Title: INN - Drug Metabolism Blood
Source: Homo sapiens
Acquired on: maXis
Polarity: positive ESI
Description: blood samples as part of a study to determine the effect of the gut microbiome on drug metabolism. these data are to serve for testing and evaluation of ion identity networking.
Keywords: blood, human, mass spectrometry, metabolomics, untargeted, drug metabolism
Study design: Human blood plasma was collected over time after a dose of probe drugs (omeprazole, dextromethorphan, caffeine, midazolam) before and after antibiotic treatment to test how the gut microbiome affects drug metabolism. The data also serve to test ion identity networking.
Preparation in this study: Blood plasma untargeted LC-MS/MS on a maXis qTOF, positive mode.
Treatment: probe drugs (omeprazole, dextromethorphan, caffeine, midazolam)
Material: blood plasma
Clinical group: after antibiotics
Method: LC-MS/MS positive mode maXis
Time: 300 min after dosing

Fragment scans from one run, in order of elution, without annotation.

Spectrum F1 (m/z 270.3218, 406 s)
186.2246, 100
135.0037, 73
228.1209, 69
158.1922, 64
234.9944, 51
254.2540, 46

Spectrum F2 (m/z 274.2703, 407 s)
256.2614, 100
255.2508, 91
189.0342, 63

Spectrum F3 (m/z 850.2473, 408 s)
371.0997, 100
355.0689, 79
299.0640, 73
372.1021, 53
356.0686, 40
445.1151, 40
373.1010, 37
429.0929, 32
359.0261, 28
281.0510, 26
225.0395, 24
357.0730, 21
360.0298, 20
223.0616, 20
266.9963, 18
297.0973, 16
447.1317, 16
504.1083, 14
267.9998, 14
446.1220, 14
239.1019, 13
341.0215, 13
430.0921, 13
300.0596, 12
285.0118, 12
431.0851, 10
519.1416, 10
298.0805, 10
358.0625, 10
137.0124, 10
301.0565, 9
361.0256, 9
816.2179, 8
521.1368, 8
342.0118, 8
448.1064, 8

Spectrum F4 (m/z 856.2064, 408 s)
856.2073, 100
355.0735, 22
431.0862, 17
358.0689, 17
357.0679, 17
287.0112, 13
356.0689, 12
359.0331, 10
447.1086, 10
372.1071, 9
429.0860, 9
445.1131, 9
239.0935, 9
371.1050, 9
298.0897, 9
223.0701, 9
343.0137, 8
299.0634, 8
430.0994, 8
267.0160, 7
373.1023, 6
80.9492, 6
342.0320, 6
297.0717, 5
281.0551, 5
301.0832, 5
799.5211, 5
478.3260, 5
372.0677, 4
576.1691, 4
716.9700, 4
448.1215, 4
854.1265, 4
656.4952, 4
232.9771, 4
684.3519, 4

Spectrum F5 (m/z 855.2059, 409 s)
855.2073, 100
355.0711, 35
356.0684, 34
371.1002, 27
372.1066, 25
373.0977, 19
357.0726, 16
429.0873, 15
446.1194, 14
447.1206, 13
225.0403, 11
445.1159, 10
281.0512, 10
520.1588, 9
360.0338, 8
299.0606, 6
361.0252, 6
359.0266, 6
851.2386, 5
239.0936, 5
285.0100, 5
300.0577, 5
431.0969, 5
267.0070, 4
286.0065, 4
341.0158, 4
819.1951, 4
223.0627, 4
504.1016, 4
583.1245, 4
343.0293, 3
374.0981, 3
783.5458, 3
359.0711, 3
391.1100, 3
430.0827, 3

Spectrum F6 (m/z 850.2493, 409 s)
355.0681, 100
371.1028, 91
429.0914, 43
372.1030, 33
373.0981, 30
356.0726, 30
223.0623, 24
430.0893, 23
445.1175, 22
281.0496, 19
359.0303, 18
357.0651, 18
341.0083, 13
447.1223, 12
297.0838, 11
415.0456, 11
446.1188, 11
374.1041, 11
285.0080, 11
343.0146, 10
299.0654, 10
431.0921, 10
239.1024, 9
268.0017, 9
389.1092, 9
520.1427, 9
207.0345, 8
225.0392, 7
266.9989, 7
282.0472, 7
360.0334, 7
519.1251, 7
503.1075, 7
226.0081, 7
149.0464, 6
361.0252, 6

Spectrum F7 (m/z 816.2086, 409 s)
184.0725, 100
813.6235, 29
812.6426, 19
355.0544, 17
812.6099, 16
124.9986, 14
813.6830, 13
239.0978, 12
357.0685, 12
282.0535, 11
241.0930, 10
86.0966, 10
749.0327, 9
299.0537, 9
350.9143, 8
429.1614, 8
185.0784, 7
483.0128, 7
777.8898, 7
186.0739, 6
484.1103, 6
369.1376, 6
812.4880, 5

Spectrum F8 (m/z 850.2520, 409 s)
371.1046, 100
355.0697, 84
445.1229, 68
223.0646, 37
429.0909, 32
297.0776, 30
356.0698, 25
372.1079, 24
373.0968, 23
281.0525, 23
285.0101, 23
357.0652, 21
447.1202, 20
266.9997, 19
299.0742, 18
446.1242, 16
816.2227, 16
430.0898, 13
268.9923, 13
359.0341, 13
578.1178, 12
298.0811, 11
300.0655, 10
358.8567, 10
359.0106, 8
322.9731, 8
594.1573, 8
184.0693, 7
505.1035, 7
166.1281, 7
663.5273, 7
362.0421, 7
521.1146, 7
850.2587, 7
90.0167, 7
224.0719, 7

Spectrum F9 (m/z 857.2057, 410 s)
855.2072, 100
857.2001, 67
373.0978, 19
224.0639, 13
371.0977, 12
372.1070, 10
353.0984, 8
357.0752, 8
371.0599, 7
270.9937, 7
241.0919, 7
223.0673, 6
281.0649, 6
421.0014, 6
282.0479, 6
433.0905, 6
775.0109, 6
375.0555, 6
479.3119, 6
709.7531, 5
226.0743, 5
393.1129, 5
190.9031, 5
417.0315, 5
301.0586, 4
353.1660, 4
447.1184, 4
546.4471, 4
853.6392, 4
855.0449, 4
855.3151, 4
611.2228, 4
360.0189, 4
650.9724, 4
430.0813, 4
708.2974, 3

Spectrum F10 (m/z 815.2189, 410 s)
184.0729, 100
812.6152, 38
185.0776, 20
355.0670, 9
753.5629, 9
418.8196, 9
811.5748, 8
503.1189, 7
728.9487, 7
646.9897, 7
757.5486, 7
813.6066, 7
813.7122, 7
300.0618, 6
599.5799, 6
356.0720, 6
447.3005, 6
735.9558, 6
299.0554, 5
585.4443, 5
676.9519, 5
811.6783, 4
647.5615, 4
718.9600, 4
813.6631, 4

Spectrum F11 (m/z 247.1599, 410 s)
124.0868, 100
125.0898, 16
80.9460, 16
206.1406, 14
148.0909, 13
206.8623, 10
230.1479, 7
165.1137, 7
163.9733, 4
128.9619, 3

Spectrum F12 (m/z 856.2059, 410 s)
856.2064, 100
372.0981, 24
371.1078, 20
355.0819, 15
300.0631, 14
446.1241, 14
373.1003, 14
357.0712, 11
854.2475, 11
282.0504, 10
374.1039, 10
341.0239, 9
802.1743, 9
447.1198, 9
359.2003, 8
433.0893, 8
817.2321, 7
853.2409, 7
240.0954, 7
507.0973, 7
645.2097, 7
301.0539, 7
246.9289, 7
208.9235, 6
302.0598, 6
664.9512, 6
685.4591, 6
716.9725, 6
361.0343, 6
375.0859, 6
426.0024, 6
784.5634, 6
295.1010, 6
403.0043, 6
208.0393, 5
331.9348, 5

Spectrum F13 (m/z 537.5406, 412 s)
537.5376, 100
282.2804, 57
299.3089, 33
281.2988, 20
535.3223, 17
300.3057, 16
284.3004, 13
165.1179, 10
253.2085, 9
363.1709, 9
371.8112, 9
364.7942, 9
520.5412, 9
254.9829, 8
309.3256, 8
341.9954, 8
535.4274, 8
208.9160, 7
283.2896, 7
424.0550, 7
517.7707, 7
327.3469, 7
475.2931, 6
196.9623, 6
242.8418, 6
284.2541, 6
365.1526, 6
534.8365, 6
235.9406, 5
480.9526, 5
488.8134, 5
534.3198, 5
309.1663, 5
411.1945, 5
492.4140, 5
326.1675, 5

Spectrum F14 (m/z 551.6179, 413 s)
190.9011, 100
281.2950, 93
90.9770, 56
128.0703, 54
298.3456, 50
511.3020, 47
282.2802, 46
317.1765, 46
454.4504, 43
240.0648, 40
137.0580, 37
489.3749, 37
210.8152, 34
519.5601, 29
448.8983, 28
371.1074, 26
548.4655, 26

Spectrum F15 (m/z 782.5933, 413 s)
184.0734, 100
124.0895, 4
146.9822, 4
780.5570, 4
467.2475, 3
86.0983, 3
185.0678, 3
599.4896, 3
362.1318, 2
186.0757, 2
724.4996, 2
725.5080, 2
723.4949, 2
663.4455, 2
736.9855, 2
747.4200, 2
600.4695, 1
724.9808, 1
722.5053, 1
184.1646, 1
482.7782, 1
577.5195, 1
601.5170, 1
779.5858, 1
435.2698, 1
316.8279, 1
506.3657, 1
780.2210, 1
781.0427, 1
451.8537, 1
125.0019, 1
775.6270, 1

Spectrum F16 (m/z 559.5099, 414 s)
559.5139, 100
107.9676, 32
513.3588, 12
282.2696, 12
309.3428, 11
90.9737, 11
556.3965, 10
247.1202, 9
267.2703, 9
557.4439, 9
190.9033, 8
502.4077, 8
282.9413, 8
312.3066, 8
482.1592, 7
552.0186, 7
557.4766, 6
557.3892, 6
506.1934, 5

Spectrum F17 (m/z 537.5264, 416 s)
282.2787, 100
281.2954, 41
299.3043, 31
537.5301, 29
535.3227, 21
471.8150, 19
381.1665, 12
239.0928, 10
291.1508, 10
523.1994, 10
335.2267, 9
300.3081, 8
489.7990, 8
298.9166, 8
286.0864, 8
284.2673, 8
481.1412, 7
284.2949, 7
519.4802, 7
256.2648, 6
269.8154, 6
299.2132, 6
283.2823, 5
206.8855, 5
415.2655, 5

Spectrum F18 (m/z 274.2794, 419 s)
256.2599, 100
232.1683, 64
102.0897, 37
90.9756, 36

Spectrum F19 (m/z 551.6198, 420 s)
298.3413, 100
269.1390, 49
268.2694, 45
283.2805, 45
386.1736, 44
505.2419, 44
381.1301, 41
327.3346, 40
337.3046, 40
545.9137, 40
248.8611, 39
109.1031, 32
125.8808, 32
300.3171, 32
158.9629, 31
257.2638, 31
212.2313, 29
222.8661, 29
356.0458, 29
503.5238, 27
313.3264, 26
421.2151, 26
467.1540, 26
549.2051, 25
549.3397, 22
382.2974, 21
216.9185, 20

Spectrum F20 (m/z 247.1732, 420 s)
124.0872, 100
125.0872, 24
80.9474, 20
230.0878, 7
206.1304, 7
221.0570, 7
148.0886, 7
196.8652, 6
202.2006, 5
217.9107, 4
166.1197, 3

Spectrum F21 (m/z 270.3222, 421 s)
99.9883, 100
86.0014, 86
119.0845, 86
186.2206, 72
225.2176, 72
226.1842, 67
138.9074, 64

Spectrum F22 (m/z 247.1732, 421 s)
124.0873, 100
80.9452, 11
125.0924, 11
206.1473, 10
135.9817, 6
199.9865, 6
90.9756, 5
221.0714, 5
245.1446, 5
124.0445, 3

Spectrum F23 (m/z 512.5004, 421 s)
512.4966, 100
256.2634, 54
284.2646, 18
283.2663, 16
175.0407, 15
295.2020, 12
257.9288, 11
299.1155, 10
283.1185, 10
311.2924, 10
318.7890, 9
356.9731, 9
282.2743, 8
510.5072, 8
225.0726, 8
229.9289, 8
509.0125, 8
284.2895, 7
274.2736, 6
509.2323, 5

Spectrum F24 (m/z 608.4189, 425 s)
608.4187, 100
307.3181, 19
224.2413, 14
311.2986, 11
277.9682, 11
107.0834, 10
341.3620, 10
521.3692, 10
592.5927, 10
326.3427, 9
336.2703, 9
369.1494, 9
490.1278, 9
383.1302, 9
324.2924, 8
332.9686, 8
218.9175, 8
300.0644, 8
119.9542, 8
381.2258, 7
605.3312, 6
375.0242, 6
605.5228, 6
342.3140, 5

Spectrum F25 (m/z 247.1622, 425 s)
124.0872, 100
206.1394, 13
106.0924, 7
125.0845, 6
80.9460, 5
176.9989, 4

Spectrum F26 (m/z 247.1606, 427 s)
124.0865, 100
165.1131, 13
247.1608, 11
222.0219, 5
189.1140, 4
206.1260, 4
153.9655, 3
80.9506, 3
183.9739, 3
205.9217, 3
125.0889, 3
124.0289, 3

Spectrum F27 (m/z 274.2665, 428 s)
256.2670, 100

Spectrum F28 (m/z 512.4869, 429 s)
509.5036, 100
256.2699, 90
282.2769, 76
283.2734, 71
254.2509, 57
272.2860, 56
255.2488, 50
510.4863, 45
284.2683, 43
244.2532, 34
80.9485, 33
225.2281, 32
510.2834, 31
510.5232, 31
464.4025, 30
463.4042, 29
253.2692, 27
304.9939, 27
281.2918, 23
299.3437, 22
326.1686, 22
492.4944, 22
509.4034, 22
489.7933, 21
510.4537, 19
310.3062, 18
216.9288, 17
351.3117, 17
168.0377, 16
373.8407, 15

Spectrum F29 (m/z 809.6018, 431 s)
625.5120, 100
809.5906, 92
749.5128, 57
184.0743, 42
146.9834, 27
603.5342, 20
604.5364, 20
750.5154, 18
751.5250, 18
206.8893, 16
626.5057, 16
190.1400, 13
476.2958, 13
472.8175, 12
749.2728, 11
150.0894, 10
309.1729, 9
742.8777, 8
644.2630, 8
807.4992, 7
603.5007, 7
748.5916, 6

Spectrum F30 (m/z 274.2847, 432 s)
90.9781, 100
216.9192, 91
255.2506, 73

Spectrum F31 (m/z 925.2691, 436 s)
371.1031, 100
445.1246, 67
429.0895, 62
355.0686, 58
372.1105, 35
356.0654, 32
299.0649, 28
430.0931, 25
357.0678, 23
223.0653, 19
519.1394, 18
313.1246, 18
374.0932, 16
267.0170, 16
281.0472, 14
359.0278, 14
282.0550, 14
341.0201, 14
285.0141, 14
288.8345, 13
503.1044, 13
239.1065, 13
385.3156, 13
360.0443, 12
431.0807, 11
448.1051, 11
652.1697, 11
891.2084, 11
201.1089, 10
466.2553, 9
184.0740, 9
446.0754, 9
281.0750, 9
446.1206, 9
447.3230, 9
433.0764, 8

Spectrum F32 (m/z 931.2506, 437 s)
929.2267, 100
355.0672, 25
929.1712, 16
358.0702, 16
356.0662, 13
357.0610, 13
267.0164, 11
362.0229, 11
374.1015, 11
283.0575, 11
918.0662, 11
225.0291, 10
301.0574, 9
340.8865, 9
449.1223, 9
223.0623, 9
360.0345, 9
375.0977, 9
886.9540, 9
394.9751, 8
839.0452, 8
299.0619, 8
885.9763, 8
311.9987, 8
445.1123, 8
353.9357, 8
432.0479, 8
689.4978, 7
371.0883, 7
431.0992, 7
861.5735, 7
913.5284, 7
307.2779, 7
372.0902, 6
864.1224, 6
281.0426, 6

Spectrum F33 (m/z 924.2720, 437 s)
371.0999, 100
355.0701, 51
445.1171, 33
429.0920, 33
356.0732, 17
372.1033, 16
430.0869, 16
299.0639, 14
447.1315, 14
446.1233, 14
281.0526, 13
373.0923, 11
924.2795, 10
341.0168, 10
359.0272, 10
225.0670, 9
433.0832, 9
223.0634, 8
357.0635, 8
503.1172, 8
520.1298, 8
431.0789, 8
282.0593, 7
270.0024, 6
300.0556, 6
297.0829, 6
358.0654, 5
465.1438, 5
136.0512, 5
224.0602, 5
505.0850, 5
463.1391, 5
504.1451, 5
519.1509, 5
211.0953, 4
266.9928, 4

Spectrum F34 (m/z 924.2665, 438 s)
371.1014, 100
355.0681, 96
356.0739, 55
429.0844, 44
445.1234, 33
299.0639, 27
430.0850, 25
372.1074, 24
281.0496, 19
447.1251, 16
446.1205, 15
285.0099, 15
297.0867, 14
373.0976, 14
431.0890, 13
651.1427, 13
286.0109, 12
223.0688, 12
360.0313, 12
356.0343, 11
210.0079, 11
374.0916, 10
357.0708, 10
415.0280, 9
295.1065, 9
445.0862, 9
225.0590, 8
359.0577, 8
519.1272, 8
282.0593, 8
369.1014, 8
788.7392, 8
446.0928, 8
207.0340, 7
266.9939, 7
521.0197, 7

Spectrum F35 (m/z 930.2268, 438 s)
930.2228, 100
356.0658, 70
355.0678, 56
447.1152, 38
285.0067, 36
373.1011, 34
429.0869, 34
300.0616, 29
430.0833, 29
341.0109, 24
446.1240, 23
271.0018, 22
431.0927, 22
503.1063, 22
375.0776, 21
416.0329, 20
226.0433, 20
147.0650, 19
372.1132, 19
489.0466, 19
927.2715, 19
358.0704, 18
546.1970, 18
283.0069, 18
241.0880, 17
228.0372, 17
417.0507, 17
374.1106, 15
342.0124, 15
893.2213, 15
732.5081, 14
431.0632, 13
475.9010, 12
491.2137, 12
927.7634, 12
240.1114, 12

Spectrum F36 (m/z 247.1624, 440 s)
124.0875, 100
125.0913, 12
206.1408, 6
175.0694, 5
148.0876, 5
124.0562, 4
230.1434, 4

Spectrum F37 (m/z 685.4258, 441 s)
685.4312, 100
313.3090, 11
407.1681, 11
395.7295, 10
381.2838, 8
683.4874, 8
328.0823, 8
437.1810, 8
683.3737, 8
642.9954, 5

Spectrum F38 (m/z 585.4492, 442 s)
585.4480, 100
308.2894, 13
537.5325, 13
583.5584, 10
82.9469, 9
362.9247, 8
400.7320, 8
543.0333, 7
277.1146, 7
443.1344, 6
286.0873, 6
346.6892, 5
541.4251, 5
582.4557, 5
530.3893, 5
513.9847, 4
472.5304, 4
568.5316, 4

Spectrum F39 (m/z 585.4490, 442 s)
585.4469, 100
583.3929, 10
583.2560, 10
390.0930, 6
583.4335, 6
566.9991, 5
228.9203, 5
529.3391, 4
243.9377, 4
529.4021, 4
542.9769, 4
416.7737, 4
577.4767, 4
583.4758, 4
106.9636, 4
582.5533, 4
396.7964, 3
583.1000, 3
530.3894, 3

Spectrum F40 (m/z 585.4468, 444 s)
585.4542, 100
282.2841, 14
82.9506, 12
368.9932, 12
203.1222, 10
220.9525, 10
517.3132, 10
529.3824, 10
218.9182, 9
342.1328, 9
487.6518, 9
543.4332, 9
367.7589, 7
341.1571, 7
216.9228, 6
583.3472, 6
